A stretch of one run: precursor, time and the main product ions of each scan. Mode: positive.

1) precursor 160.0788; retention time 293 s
ms2 = [(56.9424,7),(72.9370,14),(75.0260,19),(92.0525,14),(97.9686,23),(113.9635,100),(118.0317,27),(127.9791,5),(133.0646,15),(141.9585,12)]

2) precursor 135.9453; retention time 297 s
ms2 = [(56.9424,2),(72.9371,8),(73.0647,100),(74.0679,9),(74.9528,4),(89.0595,19),(92.0525,2),(107.0492,2),(118.0320,6),(118.9425,2)]

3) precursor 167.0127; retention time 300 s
ms2 = [(73.0648,16),(84.9597,100),(105.0335,5),(105.9629,14),(111.0208,6),(124.9564,6),(126.9722,6),(142.9668,7),(149.0238,7),(149.0448,6)]

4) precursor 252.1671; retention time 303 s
ms2 = [(59.0492,15),(101.0492,6),(105.0336,9),(113.9780,6),(120.0568,100),(149.0237,51),(152.0474,11),(163.0757,11),(222.0879,6),(239.8756,6)]

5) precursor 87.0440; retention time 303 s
ms2 = [(56.9650,100),(59.0493,2),(61.0073,10),(70.0124,9),(70.0651,42),(70.9803,3),(79.0177,3),(87.0439,61)]

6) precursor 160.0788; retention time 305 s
ms2 = [(56.9425,7),(72.9371,15),(75.0260,16),(92.0526,11),(97.9687,24),(113.9637,100),(118.0318,23),(127.9793,5),(133.0647,11),(141.9586,11)]

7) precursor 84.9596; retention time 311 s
ms2 = [(56.9649,100),(67.0164,19),(67.0541,27),(84.9595,36)]

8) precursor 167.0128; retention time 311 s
ms2 = [(73.0647,11),(84.9596,100),(105.9629,12),(108.9614,6),(111.0206,7),(111.0441,9),(124.9563,6),(126.9721,7),(142.9671,6),(149.0238,7)]

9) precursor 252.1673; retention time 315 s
ms2 = [(59.0492,10),(101.0596,8),(105.0335,8),(120.0568,100),(121.0602,13),(149.0228,60),(150.0264,9),(152.0465,11),(163.0754,12),(194.9395,9)]

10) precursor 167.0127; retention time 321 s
ms2 = [(73.0648,10),(84.9596,100),(105.9630,11),(108.9614,4),(111.0206,6),(124.9562,5),(126.9719,7),(142.9669,7),(149.0237,8),(149.0444,5)]

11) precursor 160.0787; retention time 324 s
ms2 = [(56.9425,6),(72.9370,16),(75.0260,18),(92.0525,14),(97.9687,22),(113.9635,100),(118.0317,27),(127.9790,7),(133.0646,14),(141.9585,10)]

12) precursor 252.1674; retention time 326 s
ms2 = [(52.0278,5),(59.0495,6),(120.0569,100),(121.0606,8),(140.0885,7),(149.0228,72),(150.0271,9),(152.0470,10),(163.0745,11),(194.9410,10)]

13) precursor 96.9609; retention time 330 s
ms2 = [(55.0543,5),(56.9650,100),(60.9866,7),(61.0073,16),(69.0334,5),(70.0124,26),(78.9968,8),(79.0540,23),(80.0062,4),(90.9328,5)]

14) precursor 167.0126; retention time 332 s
ms2 = [(73.0647,13),(84.9596,100),(105.9629,14),(111.0206,7),(124.9565,5),(125.9861,5),(126.9720,6),(142.9665,5),(149.0235,8),(149.0448,6)]

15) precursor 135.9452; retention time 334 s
ms2 = [(56.9424,8),(72.9371,11),(73.0647,100),(74.0680,8),(74.9527,6),(89.0596,23),(90.9474,5),(99.9349,3),(118.0318,5),(118.9426,4)]

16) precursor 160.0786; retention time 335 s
ms2 = [(56.9424,9),(72.9370,16),(75.0259,17),(92.0524,13),(97.9686,27),(113.9635,100),(118.0316,28),(127.9789,5),(133.0645,12),(141.9582,12)]

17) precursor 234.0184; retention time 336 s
ms2 = [(99.9603,7),(100.1120,9),(111.0438,24),(155.0701,34),(173.0807,56),(181.0494,7),(189.0210,8),(199.0959,10),(207.0308,7),(217.1067,100)]

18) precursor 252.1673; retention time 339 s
ms2 = [(54.0398,6),(59.0493,9),(74.9950,7),(120.0569,100),(121.0601,10),(149.0230,74),(150.0273,8),(152.0464,8),(163.0746,15),(194.9408,13)]

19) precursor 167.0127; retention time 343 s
ms2 = [(59.0492,5),(73.0648,12),(84.9596,100),(85.9452,5),(105.9628,14),(111.0204,7),(124.9563,5),(126.9718,8),(142.9668,6),(149.0232,9)]

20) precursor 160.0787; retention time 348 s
ms2 = [(56.9425,7),(72.9371,16),(75.0260,17),(92.0525,14),(97.9687,26),(113.9636,100),(118.0317,23),(127.9789,6),(133.0648,12),(141.9584,11)]

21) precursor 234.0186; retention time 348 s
ms2 = [(83.0489,5),(101.0596,6),(111.0439,22),(155.0699,38),(163.0052,6),(173.0807,51),(189.0208,9),(194.9408,6),(199.0966,8),(217.1067,100)]

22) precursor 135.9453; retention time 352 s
ms2 = [(56.9423,3),(72.9370,3),(73.0647,100),(74.0679,9),(74.9527,2),(89.0596,23),(91.0544,3),(92.0525,2),(117.0912,2),(118.0319,6)]

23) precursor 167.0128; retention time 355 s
ms2 = [(73.0648,14),(84.9596,100),(105.9629,12),(108.9617,5),(111.0207,9),(125.9861,7),(126.9720,5),(142.9670,7),(149.0236,7),(149.0447,7)]

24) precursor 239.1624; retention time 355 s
ms2 = [(59.0493,28),(69.0332,4),(86.8653,4),(91.0543,5),(103.0749,4),(105.0334,100),(163.0751,92),(164.0788,5)]

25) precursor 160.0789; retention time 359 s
ms2 = [(56.9425,9),(72.9371,15),(75.0260,18),(92.0525,14),(96.9608,5),(97.9687,24),(113.9636,100),(118.0318,25),(133.0647,13),(141.9584,12)]

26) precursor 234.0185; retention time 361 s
ms2 = [(83.0489,6),(99.9605,6),(100.1120,6),(111.0439,23),(117.9709,6),(155.0699,38),(173.0807,54),(189.0209,11),(199.0963,8),(217.1068,100)]

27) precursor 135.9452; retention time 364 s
ms2 = [(55.9346,5),(56.9423,5),(72.9370,2),(73.0647,100),(74.0679,10),(74.9530,5),(89.0596,22),(107.0490,2),(117.0908,2),(118.0320,6)]

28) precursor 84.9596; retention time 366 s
ms2 = [(56.9649,100),(57.0337,11),(73.0163,14),(75.9645,11),(84.9596,64)]

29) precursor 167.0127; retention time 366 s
ms2 = [(59.0494,6),(73.0647,13),(84.9596,100),(105.9630,11),(111.0202,6),(125.9862,6),(126.9717,7),(142.9666,6),(149.0235,7),(149.0447,5)]

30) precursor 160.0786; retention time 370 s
ms2 = [(56.9424,7),(72.9370,15),(75.0260,17),(92.0524,12),(97.9686,27),(113.9635,100),(118.0317,24),(127.9790,6),(133.0646,11),(141.9585,11)]

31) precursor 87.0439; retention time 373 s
ms2 = [(56.9650,100),(61.0074,6),(70.0125,6),(70.0651,40),(70.9804,5),(72.9369,4),(87.0440,90)]

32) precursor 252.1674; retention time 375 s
ms2 = [(80.0869,6),(80.1048,5),(105.0333,9),(110.0454,7),(120.0568,100),(121.0596,8),(146.9794,7),(149.0228,60),(163.0751,12),(194.9399,12)]

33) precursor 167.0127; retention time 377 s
ms2 = [(73.0648,14),(84.9596,100),(105.9630,14),(108.9615,5),(111.0206,7),(124.9563,5),(126.9714,5),(142.9664,6),(149.0238,6),(149.0442,6)]

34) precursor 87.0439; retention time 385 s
ms2 = [(56.9650,100),(59.0490,3),(61.0074,12),(69.0332,3),(70.0123,7),(70.0650,29),(70.9802,4),(72.9370,3),(79.0176,4),(87.0440,68)]

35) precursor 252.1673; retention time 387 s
ms2 = [(59.0492,7),(105.0337,9),(120.0568,100),(121.0601,9),(149.0231,49),(150.0269,6),(152.0471,8),(162.1033,8),(163.0759,7),(194.9410,10)]

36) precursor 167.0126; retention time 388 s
ms2 = [(73.0647,12),(84.9595,100),(105.9627,12),(108.9609,4),(111.0204,7),(124.9560,5),(126.9717,6),(142.9667,5),(149.0234,7),(149.0447,6)]

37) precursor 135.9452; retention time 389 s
ms2 = [(72.9368,3),(73.0647,100),(74.0678,8),(75.0257,3),(89.0594,21),(90.0628,2),(91.0537,2),(92.0525,2),(117.0910,5),(118.0315,11)]

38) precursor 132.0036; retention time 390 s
ms2 = [(72.9370,100),(73.0646,16),(75.0260,29),(78.9989,28),(87.0439,11),(88.0041,27),(89.0019,13),(113.9635,64),(115.9639,56),(117.9594,27)]

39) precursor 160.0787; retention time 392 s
ms2 = [(56.9424,9),(72.9371,16),(75.0260,26),(92.0526,19),(97.9687,26),(113.9636,100),(118.0318,37),(133.0647,14),(136.0423,7),(141.9585,12)]

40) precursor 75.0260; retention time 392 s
ms2 = [(56.9649,100),(62.9008,18),(62.9893,20),(75.0259,90)]

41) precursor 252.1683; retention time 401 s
ms2 = [(59.0494,9),(63.9868,5),(101.0595,15),(105.0337,7),(119.0635,6),(120.0570,100),(149.0233,72),(163.0757,24),(164.9306,7),(194.9414,25)]

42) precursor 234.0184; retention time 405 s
ms2 = [(83.0489,7),(100.1117,9),(111.0439,27),(145.9662,6),(155.0700,37),(173.0806,66),(189.0208,10),(194.9408,6),(199.0968,9),(217.1068,100)]

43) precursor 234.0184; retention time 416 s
ms2 = [(83.0490,9),(99.9606,3),(100.1122,3),(111.0440,22),(155.0699,39),(173.0806,59),(189.0211,7),(194.9411,3),(199.0968,8),(217.1067,100)]

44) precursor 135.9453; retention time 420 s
ms2 = [(72.9369,3),(73.0647,100),(74.0418,2),(74.0680,7),(75.0261,4),(89.0596,23),(90.0631,2),(92.0523,3),(117.0910,2),(118.0318,12)]

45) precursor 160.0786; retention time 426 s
ms2 = [(56.9425,8),(72.9370,15),(75.0260,40),(92.0525,30),(97.9687,23),(113.9636,100),(118.0318,58),(133.0646,15),(136.0424,10),(141.9585,10)]

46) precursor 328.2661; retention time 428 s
ms2 = [(75.0260,90),(93.0367,5),(98.9840,100),(117.0731,6),(155.9695,4),(286.2207,12)]

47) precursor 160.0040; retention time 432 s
ms2 = [(72.9371,16),(75.0260,59),(92.0525,42),(97.9687,26),(113.9636,100),(118.0318,88),(128.9507,14),(133.0647,17),(136.0423,13),(141.9584,12)]

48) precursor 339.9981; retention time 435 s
ms2 = [(80.0883,4),(218.0596,5),(222.1288,6),(243.0324,5),(263.9586,100),(278.9823,21),(305.9562,5),(307.9482,63)]

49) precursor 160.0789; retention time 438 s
ms2 = [(72.9371,17),(74.0419,11),(75.0260,58),(92.0525,46),(97.9687,28),(113.9636,100),(118.0318,91),(133.0647,22),(136.0424,14),(141.9584,12)]

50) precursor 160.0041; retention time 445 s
ms2 = [(72.9370,19),(74.0419,13),(75.0260,63),(92.0524,49),(97.9686,21),(113.9635,100),(118.0316,89),(128.9506,12),(133.0645,12),(136.0421,13)]

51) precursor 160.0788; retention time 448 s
ms2 = [(72.9370,13),(74.0419,15),(75.0260,73),(92.0525,52),(97.9686,20),(113.9635,82),(118.0317,100),(133.0646,20),(136.0423,18),(141.9585,9)]

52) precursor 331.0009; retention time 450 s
ms2 = [(64.9394,7),(91.0541,100),(98.9840,87),(114.0910,9),(131.1633,8),(149.0229,52),(158.9345,10),(213.2366,9),(213.7991,9),(229.1671,9)]

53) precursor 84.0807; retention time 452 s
ms2 = [(56.0497,68),(84.0807,100)]

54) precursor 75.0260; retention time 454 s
ms2 = [(56.9651,57),(75.0258,100)]

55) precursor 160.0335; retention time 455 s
ms2 = [(72.9371,14),(74.0420,12),(75.0261,70),(92.0526,55),(96.9608,12),(97.9687,20),(113.9637,90),(118.0318,100),(133.0649,14),(136.0424,20)]

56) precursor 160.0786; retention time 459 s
ms2 = [(72.9371,16),(74.0420,12),(75.0260,58),(92.0525,48),(97.9687,22),(113.9636,100),(118.0317,88),(133.0648,14),(136.0425,17),(141.9582,11)]

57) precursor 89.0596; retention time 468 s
ms2 = [(56.9650,78),(61.0283,60),(70.0650,79),(72.0443,100),(72.0806,58),(89.0596,11)]

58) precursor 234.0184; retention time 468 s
ms2 = [(83.0488,6),(100.1118,6),(111.0439,23),(117.9711,4),(155.0700,41),(173.0806,49),(189.0209,7),(199.0965,8),(217.1067,100),(218.1112,5)]

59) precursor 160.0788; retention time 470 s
ms2 = [(72.9371,11),(74.0420,13),(75.0260,65),(92.0525,55),(97.9688,17),(113.9636,80),(118.0318,100),(133.0648,15),(136.0424,16),(141.9587,10)]

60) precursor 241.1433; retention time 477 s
ms2 = [(97.9689,6),(99.0439,15),(103.0752,6),(105.0335,5),(113.9635,7),(141.9585,38),(155.0024,7),(200.2008,6),(224.0553,100),(225.0592,6)]

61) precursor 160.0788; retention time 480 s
ms2 = [(72.9370,10),(74.0420,14),(75.0260,67),(92.0525,54),(97.9687,16),(113.9636,69),(118.0318,100),(133.0648,16),(136.0423,20),(141.9582,7)]

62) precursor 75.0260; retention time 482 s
ms2 = [(58.0287,66),(62.9898,65),(75.0258,100)]

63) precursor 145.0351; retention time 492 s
ms2 = [(62.9291,7),(72.0090,7),(81.0699,7),(84.9595,59),(100.0754,32),(103.9555,81),(104.0085,100),(121.9665,30),(122.0191,99),(136.0350,14)]

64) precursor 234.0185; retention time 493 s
ms2 = [(83.0489,7),(99.9603,5),(100.1120,6),(111.0439,19),(117.9714,3),(155.0701,44),(173.0808,55),(189.0207,7),(199.0969,13),(217.1068,100)]

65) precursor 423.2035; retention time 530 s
ms2 = [(77.0463,5),(80.0586,6),(131.0490,9),(165.0895,8),(167.0699,100),(193.0858,11),(221.9607,13),(235.9898,7),(250.1167,28)]

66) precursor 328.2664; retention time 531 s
ms2 = [(75.0260,57),(93.0364,7),(98.9840,100),(137.9320,3),(263.9037,5),(286.2200,5),(304.2288,5)]

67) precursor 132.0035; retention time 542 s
ms2 = [(72.9370,25),(73.0647,9),(75.0260,11),(78.9989,38),(79.9966,18),(88.0041,53),(89.0017,27),(113.9634,25),(115.9639,100),(117.9593,45)]

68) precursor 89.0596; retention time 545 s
ms2 = [(61.0286,14),(70.0650,76),(72.0443,100),(72.0807,25)]

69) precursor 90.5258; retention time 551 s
ms2 = [(56.9649,100),(65.0388,28),(72.0807,64),(83.0047,8)]

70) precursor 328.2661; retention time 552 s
ms2 = [(54.0284,3),(75.0259,80),(98.9840,100),(117.0727,5),(145.1009,5),(157.0836,14)]

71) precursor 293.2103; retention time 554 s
ms2 = [(99.0438,2),(101.0599,3),(111.0070,4),(115.0388,24),(129.0179,19),(133.1008,3),(157.0494,100),(245.8768,2)]

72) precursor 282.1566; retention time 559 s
ms2 = [(107.0490,100),(108.0525,14),(133.0647,60),(134.0684,12),(147.0802,39),(149.0232,11),(150.0263,13),(151.0280,12),(161.0961,12),(187.1115,24)]

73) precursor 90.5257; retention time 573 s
ms2 = [(56.9649,89),(65.0387,31),(69.8920,12),(72.0807,100)]

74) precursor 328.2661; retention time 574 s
ms2 = [(54.0171,3),(54.9326,3),(75.0260,78),(98.9841,100),(117.0730,6),(144.1629,4),(286.2197,16)]

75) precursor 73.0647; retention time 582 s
ms2 = [(50.6307,10),(73.0645,100)]

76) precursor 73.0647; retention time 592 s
ms2 = [(72.0807,31),(73.0647,100)]

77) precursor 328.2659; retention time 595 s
ms2 = [(75.0260,100),(89.0416,3),(93.0364,5),(93.0698,3),(98.9841,72),(107.0856,4),(109.1012,4),(117.0729,13),(137.0602,3),(286.2197,15)]

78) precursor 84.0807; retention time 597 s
ms2 = [(56.0498,41),(84.0807,100)]

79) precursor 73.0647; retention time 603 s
ms2 = [(72.0803,17),(73.0645,100)]

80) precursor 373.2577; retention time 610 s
ms2 = [(83.0851,5),(193.1225,6),(203.1064,100),(204.1101,23),(227.1423,8),(255.1583,11),(285.1827,8),(331.1893,91),(332.1932,41),(333.1978,5)]

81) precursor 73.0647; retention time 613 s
ms2 = [(62.6733,15),(70.0647,14),(73.0646,100)]

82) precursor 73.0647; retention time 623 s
ms2 = [(54.0499,14),(73.0647,100)]

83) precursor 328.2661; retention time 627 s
ms2 = [(75.0260,100),(89.0414,4),(91.0538,1),(93.0366,8),(93.0697,3),(98.9840,32),(117.0729,13),(242.2305,2),(286.2191,15),(304.2296,8)]

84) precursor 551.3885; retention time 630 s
ms2 = [(79.9393,7),(107.0858,7),(211.1480,11),(253.1946,9),(300.7592,5),(339.2310,90),(340.2358,6),(457.3912,7),(469.3111,100),(470.3123,6)]

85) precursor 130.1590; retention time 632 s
ms2 = [(68.9933,3),(72.9370,5),(77.9986,12),(87.0039,10),(89.0596,5),(111.9680,5),(112.9666,13),(113.9635,100),(127.9792,9),(130.1588,5)]

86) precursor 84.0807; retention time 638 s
ms2 = [(56.0496,88),(84.0807,100)]

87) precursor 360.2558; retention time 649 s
ms2 = [(75.0260,100),(117.0731,13),(118.0316,27),(163.0755,15),(182.1903,8),(256.2091,46),(272.2108,7),(286.2204,15),(318.2139,64),(319.2190,13)]

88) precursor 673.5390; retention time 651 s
ms2 = [(75.0260,100),(76.0259,3),(93.0364,4),(117.0732,29),(286.2195,17),(304.2308,10),(328.2648,5),(357.2055,10),(368.2593,3),(492.9838,3)]

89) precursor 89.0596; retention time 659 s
ms2 = [(50.9176,14),(57.0107,13),(70.0653,37),(72.0443,100)]

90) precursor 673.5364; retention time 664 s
ms2 = [(75.0260,100),(76.0253,2),(89.0415,2),(93.0363,7),(117.0729,32),(283.1698,5),(286.2197,26),(304.2303,13),(311.1635,3),(328.2659,12)]

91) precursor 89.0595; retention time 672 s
ms2 = [(70.0651,78),(72.0443,100)]

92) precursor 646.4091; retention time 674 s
ms2 = [(75.0259,30),(100.0470,6),(109.0527,6),(113.0975,6),(117.0729,9),(149.0238,6),(301.1415,100),(368.2585,62),(472.3907,7),(642.5414,9)]

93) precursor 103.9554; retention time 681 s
ms2 = [(60.0445,100),(60.0809,49),(95.0489,50)]

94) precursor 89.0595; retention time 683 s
ms2 = [(70.0650,41),(72.0442,100)]

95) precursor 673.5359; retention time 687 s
ms2 = [(73.0466,1),(75.0260,100),(89.0416,2),(93.0365,8),(117.0729,34),(286.2193,22),(287.2224,2),(304.2296,10),(328.2662,9),(360.2357,1)]

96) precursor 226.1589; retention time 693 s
ms2 = [(98.9610,5),(99.9690,21),(114.9560,7),(115.9639,8),(117.9796,9),(139.9875,3),(140.9942,1),(143.9589,18),(186.2216,20),(226.1588,100)]

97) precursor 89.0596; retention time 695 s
ms2 = [(70.0651,43),(72.0444,100),(72.0807,33)]

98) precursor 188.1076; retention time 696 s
ms2 = [(69.0447,100),(75.0261,51),(77.0222,7),(105.9537,9),(106.9042,10),(123.9652,6),(145.0594,35),(147.9307,11),(173.0835,9),(188.1074,10)]

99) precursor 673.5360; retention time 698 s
ms2 = [(75.0260,100),(76.0253,1),(89.0414,2),(93.0364,6),(117.0728,34),(286.2192,22),(287.2225,1),(304.2294,11),(328.2650,10),(360.2390,1)]

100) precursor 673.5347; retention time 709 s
ms2 = [(75.0260,100),(76.0255,2),(89.0418,3),(93.0365,6),(117.0729,31),(286.2193,20),(287.2238,2),(304.2294,10),(328.2661,10),(360.2408,2)]

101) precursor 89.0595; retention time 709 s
ms2 = [(70.0651,54),(72.0442,100),(72.0805,23)]

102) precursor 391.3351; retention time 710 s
ms2 = [(75.0260,69),(113.9475,5),(117.0733,7),(149.0233,100),(150.0264,8),(150.9314,5),(225.9379,5),(232.9299,5),(286.2187,31),(328.8461,6)]

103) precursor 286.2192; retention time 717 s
ms2 = [(71.8877,5),(75.0260,100),(242.2297,38),(270.7884,7),(286.2188,65)]

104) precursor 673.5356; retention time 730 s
ms2 = [(75.0260,100),(89.0417,1),(93.0367,7),(117.0729,31),(286.2197,23),(286.2486,2),(304.2299,9),(328.2666,10),(329.2703,1),(441.0839,1)]

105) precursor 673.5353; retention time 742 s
ms2 = [(75.0260,100),(76.0256,2),(89.0415,3),(93.0365,6),(117.0729,35),(277.1866,2),(286.2191,21),(304.2303,12),(328.2659,10),(329.2710,2)]

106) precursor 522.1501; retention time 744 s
ms2 = [(59.8928,5),(73.0466,28),(99.9547,8),(118.1237,7),(149.0449,67),(208.9182,7),(281.0508,100),(299.0618,50),(341.0179,9),(344.9741,10)]

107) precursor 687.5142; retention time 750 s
ms2 = [(75.0260,100),(88.0975,3),(117.0730,30),(226.1793,5),(286.2191,12),(342.2468,4),(457.6519,3)]

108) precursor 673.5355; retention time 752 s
ms2 = [(75.0260,100),(76.0255,1),(89.0418,1),(93.0367,7),(117.0729,33),(141.0813,1),(286.2187,22),(304.2286,9),(328.2660,11),(543.6201,1)]

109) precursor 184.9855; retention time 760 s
ms2 = [(57.0699,2),(69.0448,20),(75.0260,22),(93.0368,2),(99.9692,3),(103.9554,2),(143.0634,60),(167.0997,100),(168.1009,2),(169.0794,8)]

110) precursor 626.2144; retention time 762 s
ms2 = [(73.0467,100),(223.0634,75),(225.0428,28),(268.9773,41),(281.0498,56),(285.0089,53),(299.0616,30),(341.0177,25),(355.0689,83),(359.0279,12)]

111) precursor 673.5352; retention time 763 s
ms2 = [(75.0260,100),(89.0416,1),(93.0364,5),(106.1407,2),(117.0728,26),(286.2195,21),(287.2229,2),(304.2301,9),(328.2661,14),(333.7924,2)]

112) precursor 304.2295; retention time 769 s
ms2 = [(75.0260,10),(123.9711,4),(152.0011,5),(222.0091,4),(227.0507,5),(242.2294,6),(280.3129,5),(286.2196,100),(287.2206,5),(304.2290,36)]

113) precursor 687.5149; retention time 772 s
ms2 = [(75.0260,100),(93.0362,4),(117.0727,32),(149.0440,3),(226.1803,12),(281.0544,4),(286.2181,7),(304.2274,5),(328.2646,4),(662.6027,4)]

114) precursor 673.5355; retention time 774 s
ms2 = [(75.0260,100),(76.0254,3),(89.0415,3),(93.0365,6),(107.0520,1),(117.0728,30),(286.2192,21),(287.2213,1),(304.2293,9),(328.2657,9)]

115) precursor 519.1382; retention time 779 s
ms2 = [(73.0467,34),(149.0448,67),(221.0849,12),(223.0644,4),(225.0426,4),(281.0506,100),(282.0525,12),(299.0615,46),(326.9666,9),(344.9763,12)]

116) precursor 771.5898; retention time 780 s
ms2 = [(60.9876,2),(75.0261,6),(105.0235,3),(149.0449,50),(211.1654,3),(286.2201,4),(328.2650,5),(360.2375,100),(361.2391,12)]

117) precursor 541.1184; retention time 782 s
ms2 = [(149.0447,34),(151.0413,26),(281.0505,20),(282.0511,22),(283.0485,73),(284.0488,36),(285.0467,33),(301.0590,40),(303.0568,22),(541.1202,100)]

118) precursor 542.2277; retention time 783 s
ms2 = [(73.0468,57),(149.0445,75),(151.0414,96),(282.0519,40),(283.0482,93),(284.0497,98),(285.0459,100),(301.0585,56),(302.0589,56),(303.0567,54)]

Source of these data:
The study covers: Aspergillaceae sp., Meruliaceae sp.
MS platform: Q Exactive Plus
Study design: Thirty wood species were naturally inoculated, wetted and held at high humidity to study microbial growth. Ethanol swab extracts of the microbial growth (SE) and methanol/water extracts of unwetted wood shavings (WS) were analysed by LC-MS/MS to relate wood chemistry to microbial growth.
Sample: method: reverse phase LC-MS/MS, Q Exactive Plus; extract: ethanol swab extract; material: surface swab of wetted wood coupon (microbial growth)
Data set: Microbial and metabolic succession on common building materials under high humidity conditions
